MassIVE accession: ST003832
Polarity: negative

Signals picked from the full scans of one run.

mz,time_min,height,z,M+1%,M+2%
641.102,7.01,3.8e4,-,-,-
183.103,7.01,3.7e4,-,-,-
117.075,7.01,3.4e4,-,-,-
163.080,7.03,6.9e4,-,-,-
201.026,7.06,3.8e5,-,-,-
141.017,7.06,1.4e5,-,-,-
203.024,7.06,5.5e4,-,-,-
459.057,7.06,4.8e4,-,-,-
173.002,7.06,4.2e4,-,-,-
332.063,7.06,4.1e4,-,-,-
109.041,7.06,3.5e4,-,-,-
320.063,7.08,1.7e5,-,-,-
231.051,7.08,1.4e5,-,-,-
259.057,7.08,8.5e4,-,-,-
234.976,7.08,6.3e4,-,-,-
174.993,7.08,5.2e4,-,-,-
121.082,7.08,4.3e4,-,-,-
114.936,7.08,4.3e4,-,-,-
130.993,7.08,3.5e4,-,-,-
541.121,7.08,3.4e4,-,-,-
269.078,7.11,1.2e5,-,-,-
519.080,7.11,1.1e5,-,-,-
302.052,7.11,8.5e4,-,-,-
292.031,7.11,6.8e4,-,-,-
128.983,7.11,4.9e4,-,-,-
162.971,7.11,4.3e4,-,-,-
915.154,7.11,4.0e4,-,-,-
378.059,7.13,2.7e5,-,-,-
236.005,7.13,2.2e5,-,-,-
338.074,7.13,2.1e5,1,16,-
438.080,7.13,1.6e5,-,-,-
379.052,7.13,1.5e5,-,-,-
291.053,7.13,6.6e4,-,-,-
324.066,7.13,6.2e4,-,-,-
854.139,7.13,5.6e4,-,-,-
173.046,7.13,4.5e4,-,-,-
132.982,7.13,4.5e4,-,-,-
142.051,7.13,4.0e4,-,-,-
499.094,7.15,4.3e4,-,-,-
115.059,7.16,1.6e5,-,-,-
